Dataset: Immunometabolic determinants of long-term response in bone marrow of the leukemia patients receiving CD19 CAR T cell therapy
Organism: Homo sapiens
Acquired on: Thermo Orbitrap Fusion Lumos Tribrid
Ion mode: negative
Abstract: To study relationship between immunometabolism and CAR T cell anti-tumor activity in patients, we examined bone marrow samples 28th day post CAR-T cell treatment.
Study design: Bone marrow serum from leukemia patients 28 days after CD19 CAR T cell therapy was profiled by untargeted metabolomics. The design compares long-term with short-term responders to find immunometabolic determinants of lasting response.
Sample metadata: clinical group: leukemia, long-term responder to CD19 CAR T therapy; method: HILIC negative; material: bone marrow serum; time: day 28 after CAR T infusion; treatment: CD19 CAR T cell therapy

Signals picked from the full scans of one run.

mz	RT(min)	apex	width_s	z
162.8426	5.87	2.9e5	2	-
164.8393	5.87	2.5e5	2	-
160.9356	5.87	2.4e5	4	-
223.0288	5.87	2.3e5	3	-
241.9025	5.87	2.3e5	3	-
130.9962	5.87	2.2e5	3	-
213.0171	5.87	2.1e5	3	-
225.0260	5.87	2.1e5	3	-
173.0042	5.87	2.0e5	5	-
96.9221	5.87	2.0e5	2	-
185.0222	5.87	1.9e5	3	-
511.3029	5.87	1.9e5	3	1
263.1055	5.87	1.9e5	3	-
157.0367	5.87	1.9e5	4	-
138.8900	5.87	1.7e5	3	-
195.0449	5.87	1.6e5	3	-
169.8340	5.87	1.4e5	4	-
273.0075	5.87	1.3e5	3	-
163.0401	5.87	1.2e5	3	-
166.8354	5.87	1.2e5	3	-
108.9019	5.87	1.2e5	3	-
148.8637	5.87	1.2e5	3	-
167.8367	5.87	1.2e5	4	-
199.0378	5.87	1.2e5	3	-
371.1047	5.87	1.2e5	3	-
174.0458	5.87	1.2e5	3	-
215.0327	5.87	9.9e4	3	-
214.9963	5.87	9.5e4	4	-
154.8687	5.87	9.4e4	3	-
152.8837	5.87	9.0e4	2	-
170.8332	5.87	8.6e4	3	-
200.0425	5.87	8.5e4	3	-
225.0518	5.87	7.9e4	4	-
220.9710	5.87	7.8e4	3	-
287.1324	5.87	7.7e4	3	-
215.0142	5.87	7.7e4	3	-
171.8315	5.87	7.7e4	4	-
192.0302	5.87	7.5e4	6	-
158.0207	5.87	7.5e4	4	-
110.8990	5.87	7.2e4	3	-
303.0503	5.88	6.0e5	4	1
261.8924	5.88	2.0e5	4	-
507.2238	5.88	1.4e5	2	-
115.0036	5.88	1.3e5	7	-
206.0492	5.88	9.6e4	3	-
96.9697	5.88	8.3e4	5	-
257.8192	5.89	9.9e5	4	-
255.8222	5.89	9.7e5	4	-
259.8162	5.89	3.2e5	4	-
505.2085	5.89	1.7e5	2	-
219.8454	5.89	1.4e5	5	-
116.0099	5.89	1.1e5	8	-
221.8424	5.89	1.0e5	4	-
288.6196	5.89	7.1e4	4	2
309.1014	5.90	1.1e6	3	1
158.0823	5.91	1.7e5	3	-
166.1324	5.92	4.8e5	3	1
251.1289	5.92	8.7e4	4	-
139.9845	5.94	2.4e5	7	-
168.0302	5.96	8.1e5	3	1
116.9287	5.99	5.3e5	2	-
87.9726	6.03	3.6e5	15	-
72.9431	6.04	5.1e5	13	-
142.9729	6.04	3.0e5	15	-
195.9761	6.04	2.0e5	14	-
125.9463	6.04	1.1e5	15	-
197.9732	6.04	9.6e4	14	-
108.9198	6.04	7.4e4	15	-
106.9227	6.04	7.1e4	15	-
70.9460	6.04	6.0e5	4	-
140.9758	6.04	3.0e5	16	-
89.9696	6.04	2.5e5	15	-
193.9791	6.04	1.4e5	14	-
144.9699	6.04	9.7e4	16	-
123.9493	6.05	1.2e5	15	-
74.9401	6.05	9.8e4	18	-
132.8679	6.07	1.5e5	13	-
121.0444	6.08	5.5e5	13	1
70.9460	6.08	5.5e5	10	-
151.0708	6.08	3.5e5	16	-
134.8654	6.08	1.0e5	10	-
129.0557	6.09	6.9e5	16	1
121.0777	6.09	1.6e5	12	-
73.0297	6.10	4.4e5	2	-
72.9433	6.10	3.4e5	2	-
277.1445	6.10	8.6e4	20	-
162.9824	6.11	1.2e5	17	-
122.0840	6.11	7.2e4	16	-
145.0618	6.13	4.9e5	3	-
162.8391	6.13	4.8e5	11	-
194.9059	6.13	3.0e5	3	-
156.9123	6.13	1.9e5	10	-
222.0772	6.13	1.4e5	2	-
158.9101	6.13	1.2e5	11	-
299.0804	6.13	1.0e5	3	-
210.9309	6.13	9.7e4	2	-
208.9346	6.13	9.5e4	4	-
317.9749	6.13	8.2e4	3	-
160.8421	6.14	5.0e5	10	-
363.0293	6.14	1.4e5	3	-
164.8362	6.14	1.3e5	10	-
619.2902	6.14	1.5e5	3	-
152.1168	6.14	9.0e4	20	-
128.9992	6.15	7.2e5	3	-
223.0289	6.15	5.5e5	3	-
225.0260	6.15	5.4e5	3	-
283.0821	6.15	5.1e5	3	1
130.9963	6.15	4.8e5	3	-
227.0231	6.15	1.6e5	3	-
116.0099	6.15	1.4e5	14	-
132.9934	6.15	8.8e4	3	-
230.9969	6.15	8.6e4	5	-
319.0562	6.15	8.1e4	2	-
167.0462	6.16	3.6e5	2	-
462.1775	6.16	1.3e5	5	1
113.9943	6.16	1.1e5	12	-
144.0302	6.16	9.6e4	3	-
131.0350	6.16	8.9e4	14	-
92.9280	6.17	1.1e6	4	-
259.8162	6.17	4.1e5	8	-
314.0818	6.17	2.6e5	3	1
150.0560	6.17	2.2e5	3	-
230.0226	6.17	1.4e5	3	-
256.8220	6.17	8.7e4	8	-
219.8454	6.18	1.9e5	9	-
293.9712	6.18	1.8e5	3	-
350.0585	6.18	1.5e5	3	-
224.0565	6.18	1.3e5	3	-
258.8189	6.18	8.7e4	10	-
595.2903	6.18	8.5e4	2	-
244.1091	6.18	8.2e4	4	-
513.2713	6.18	7.7e4	3	-
221.8425	6.19	1.3e5	9	-
481.2448	6.19	9.6e4	6	1
232.9759	6.19	7.8e4	3	-
253.8268	6.19	7.7e4	8	-
171.1139	6.20	1.3e5	4	-
297.8692	6.20	7.5e4	7	-
441.2133	6.20	7.0e4	2	-
145.0618	6.21	2.6e5	3	-
160.9356	6.21	1.6e5	12	-
363.0292	6.21	9.3e4	3	-
280.9931	6.21	7.6e4	3	-
269.0546	6.22	2.7e5	5	1
250.0391	6.22	1.3e5	3	-
218.0935	6.22	7.1e4	11	-
369.0829	6.22	4.1e5	4	1
100.0227	6.22	1.6e5	11	-
96.9697	6.22	1.0e5	11	-
144.0124	6.22	8.9e4	8	-
187.0379	6.24	9.1e5	5	1
151.0612	6.24	2.7e5	6	-
181.0004	6.24	2.0e5	12	-
347.1631	6.24	1.7e5	3	1
157.0367	6.24	1.6e5	10	-
123.9021	6.24	1.4e5	13	-
155.8657	6.25	1.0e6	11	-
146.8667	6.25	5.0e5	10	-
138.8900	6.25	3.0e5	10	-
195.0449	6.25	2.0e5	8	-
154.8687	6.25	1.7e5	11	-
110.8990	6.25	1.5e5	11	-
345.1346	6.25	1.3e5	3	-
314.0820	6.25	1.3e5	3	-
172.8425	6.25	1.3e5	7	-
156.8658	6.25	1.2e5	11	-
513.0715	6.25	9.2e4	2	-
118.8996	6.25	8.3e4	10	-
151.8741	6.25	7.7e4	10	-
129.9945	6.25	7.5e4	10	-
179.8407	6.25	7.3e4	7	-
112.0153	6.25	7.1e4	13	-
171.8316	6.25	7.1e4	20	-
96.9763	6.25	7.0e4	13	-
174.8396	6.26	1.2e5	8	-
399.1661	6.26	1.1e5	3	-
181.8376	6.26	7.5e4	5	-
179.0382	6.27	1.0e5	11	-
242.1763	6.27	8.2e4	12	-
134.8977	6.28	8.2e5	9	1
134.8992	6.28	7.6e5	10	1
194.9059	6.28	7.5e5	7	-
144.8697	6.28	5.0e5	10	-
327.0988	6.28	3.1e5	3	1
119.0169	6.28	2.5e5	12	-
173.0042	6.28	2.2e5	7	-
226.9964	6.28	1.7e5	13	-
148.8637	6.28	1.7e5	10	-
170.0823	6.28	1.6e5	7	-
157.8628	6.28	1.6e5	11	-
161.9137	6.28	1.2e5	9	-
385.2235	6.28	1.2e5	3	-
150.8867	6.28	1.2e5	15	-
170.8332	6.28	1.1e5	7	-
268.8010	6.28	7.7e4	6	-
138.8958	6.28	7.5e4	10	-
197.8163	6.28	7.4e4	6	-
141.0169	6.29	9.3e5	11	1
293.1760	6.29	6.3e5	13	1
263.9498	6.29	5.7e5	28	-
117.9287	6.29	5.5e5	12	1
300.0396	6.29	3.9e5	11	-
162.8425	6.29	3.7e5	8	-
164.8392	6.29	3.5e5	9	-
239.9055	6.29	3.3e5	8	-
376.1516	6.29	2.6e5	4	-
217.0030	6.29	2.6e5	11	-
134.8913	6.29	2.4e5	13	-
241.9026	6.29	2.3e5	8	-
96.9221	6.29	2.2e5	19	-
108.9020	6.29	2.0e5	13	-
215.0327	6.29	1.9e5	6	-
166.8355	6.29	1.9e5	8	-
265.9470	6.29	1.8e5	28	-
236.1055	6.29	1.7e5	10	1
311.1688	6.29	1.6e5	13	1
169.8341	6.29	1.6e5	20	-
216.8538	6.29	1.6e5	8	-
146.9660	6.29	1.4e5	6	-
118.9269	6.29	1.4e5	11	-
221.1547	6.29	1.3e5	13	1
152.8837	6.29	1.3e5	9	-
137.9865	6.29	1.3e5	5	-
220.9710	6.29	1.2e5	7	-
371.1049	6.29	1.1e5	8	-
253.0831	6.29	9.8e4	3	-
204.8253	6.29	9.5e4	8	-
171.8887	6.29	8.8e4	6	-
175.0013	6.29	8.1e4	6	-
210.8424	6.29	7.2e4	7	-
236.9529	6.30	2.3e5	6	-
445.1542	6.30	1.5e5	3	-
325.1845	6.30	1.3e5	11	1
195.9059	6.30	1.1e5	6	-
167.8367	6.30	1.1e5	14	-
150.8897	6.30	1.0e5	11	-
137.8736	6.30	9.0e4	3	-
464.3025	6.31	2.3e5	5	-
171.9470	6.31	2.0e5	3	-
194.0460	6.32	3.6e5	3	-
246.9919	6.32	2.6e5	5	-
159.9471	6.32	8.1e4	5	-
155.9521	6.33	9.2e5	4	-
241.9739	6.33	3.8e5	4	-
378.2419	6.33	3.2e5	3	1
342.9879	6.33	2.1e5	3	-
173.9627	6.33	1.8e5	3	-
100.9259	6.33	1.7e5	5	-
225.9577	6.33	1.5e5	5	-
306.0583	6.33	1.3e5	3	-
133.0507	6.33	1.3e5	4	-
215.9732	6.33	1.1e5	3	-
301.0212	6.33	1.1e5	3	-
199.9783	6.33	1.0e5	3	-
156.9523	6.33	8.4e4	5	-
153.0307	6.34	6.7e5	4	-
215.8864	6.34	1.6e5	5	-
125.8734	6.34	8.7e4	5	-
227.9732	6.34	8.5e4	6	-
201.8021	6.35	4.9e5	13	-
216.9814	6.35	3.3e5	4	-
213.8894	6.35	2.9e5	5	-
226.9687	6.35	1.4e5	6	-
219.8554	6.35	1.3e5	19	-
251.0051	6.35	1.1e5	5	-
248.9166	6.35	1.1e5	6	-
293.0337	6.36	9.3e5	3	1
71.0139	6.36	4.1e5	5	-
188.9498	6.36	2.3e5	5	-
193.8155	6.36	2.2e5	12	-
191.0383	6.36	1.7e5	4	-
263.0595	6.36	1.3e5	3	-
82.0299	6.36	1.2e5	6	-
221.8525	6.36	1.1e5	19	-
222.0114	6.36	9.6e4	4	-
307.0351	6.36	8.8e4	6	-
528.2649	6.36	5.0e5	3	1
100.9336	6.36	4.1e5	6	-
261.8925	6.36	3.3e5	10	-
72.9931	6.36	1.5e5	8	-
550.2472	6.36	1.4e5	3	-
115.9208	6.36	1.3e5	6	-
326.8942	6.36	1.3e5	5	-
527.2146	6.36	1.3e5	3	-
277.0243	6.36	8.2e4	8	-
88.1301	6.36	7.6e4	6	-
201.0382	6.37	5.4e5	7	1
88.1288	6.37	1.9e5	5	-
232.9762	6.37	1.7e5	6	-
270.9757	6.37	1.1e5	7	-
144.0667	6.37	1.0e5	8	-
178.2959	6.37	7.8e4	5	-
137.8918	6.39	4.4e5	15	-
194.0460	6.39	3.0e5	4	-
134.8993	6.39	2.9e5	14	-
376.2260	6.39	1.7e5	4	1
206.0459	6.39	7.9e4	3	-
235.0454	6.39	7.2e4	5	-
115.0208	6.40	1.7e5	10	-
127.9482	6.40	1.7e5	4	-
194.9939	6.40	8.5e4	6	-
135.0271	6.40	7.0e4	10	-
263.6283	6.41	1.4e5	6	-
227.1038	6.42	2.4e5	4	-
136.8981	6.42	1.0e5	11	-
415.1976	6.42	9.5e4	3	-
258.0749	6.43	3.0e5	4	-
511.2919	6.43	1.6e5	4	1
260.0721	6.43	1.1e5	4	-
236.9529	6.44	1.9e5	6	-
88.9098	6.44	8.8e4	2	-
117.9286	6.45	5.1e5	11	1
114.9341	6.45	2.4e5	26	-
263.8895	6.45	2.0e5	11	-
95.9522	6.45	1.3e5	7	-
173.0042	6.45	1.1e5	12	-
121.9440	6.45	9.6e4	17	-
174.8872	6.45	8.7e4	8	-
299.8661	6.45	8.2e4	5	-
112.9550	6.45	8.0e4	5	-
222.9687	6.45	7.1e4	8	-
194.9059	6.46	8.2e5	11	-
136.8949	6.46	7.8e4	11	-
168.9142	6.46	7.6e4	5	-
201.9061	6.46	7.3e4	8	-
195.9058	6.47	1.2e5	11	-
318.0287	6.47	9.1e4	3	-
254.0802	6.47	7.9e4	3	-
320.0186	6.48	9.7e4	5	-
319.0154	6.48	8.2e4	5	-
155.0099	6.49	9.5e5	3	1
111.0200	6.49	8.6e5	3	1
261.0075	6.49	9.9e4	4	-
88.0406	6.50	4.6e5	3	-
133.0506	6.50	1.6e5	4	-
227.1037	6.50	1.5e5	3	-
129.0193	6.51	9.1e5	5	1
191.0197	6.51	8.2e5	6	1
100.9336	6.51	6.9e5	5	-
148.0485	6.51	6.8e5	5	1
147.0452	6.51	6.0e5	5	-
208.9346	6.51	3.4e5	7	-
115.9207	6.51	2.1e5	6	-
169.0982	6.51	1.7e5	3	-
147.0299	6.51	1.4e5	7	-
132.9235	6.51	1.1e5	7	-
223.0338	6.51	1.0e5	6	-
85.0295	6.51	1.0e5	7	-
222.0303	6.51	8.7e4	6	-
89.1405	6.51	8.0e4	7	-
157.0870	6.51	8.0e4	29	-
312.9831	6.51	7.9e4	5	-
394.0555	6.51	7.5e4	5	-
142.9441	6.51	7.4e4	8	-
261.0412	6.52	5.8e5	4	1
257.9836	6.52	5.7e5	8	1
247.0781	6.52	2.0e5	6	1
246.0748	6.52	1.9e5	5	-
99.0087	6.52	1.5e5	6	-
285.0856	6.52	1.4e5	4	-
277.0152	6.52	1.4e5	4	-
116.0505	6.52	1.3e5	4	-
148.9912	6.52	1.1e5	18	-
232.9760	6.52	1.1e5	5	-
318.9999	6.52	9.4e4	4	-
345.1386	6.52	9.3e4	4	-
101.9337	6.52	9.1e4	5	-
239.0595	6.52	7.9e4	5	-
114.0196	6.52	7.8e4	6	-
259.0181	6.52	7.8e4	4	-
200.0425	6.52	7.6e4	11	-
429.1549	6.52	7.2e4	2	-
72.0090	6.52	7.1e4	5	-
279.0123	6.52	7.1e4	3	-
245.9837	6.53	1.0e5	21	-
269.0878	6.54	4.9e5	6	1
288.9657	6.54	1.6e5	4	-
119.9469	6.55	2.6e5	17	-
146.9659	6.55	2.0e5	13	-
159.9393	6.55	1.5e5	12	-
242.0518	6.56	4.8e5	6	1
171.9469	6.56	4.2e5	11	-
179.0561	6.56	3.9e5	7	1
155.0018	6.56	3.3e5	19	-
113.0244	6.56	2.1e5	9	-
298.0700	6.56	1.8e5	13	1
210.9316	6.56	1.5e5	7	-
243.0180	6.56	1.2e5	4	-
278.9813	6.56	1.0e5	5	-
290.9689	6.56	9.0e4	9	-
367.1056	6.56	8.8e4	7	-
161.0456	6.57	2.1e5	23	-
325.0891	6.57	8.0e4	7	-
293.0490	6.57	7.0e4	7	-
98.0247	6.58	3.3e5	10	-
283.0786	6.58	3.0e5	4	1
143.0349	6.58	1.8e5	7	-
171.0662	6.59	6.6e5	3	1
245.0433	6.59	3.1e5	3	-
117.0193	6.59	2.9e5	12	-
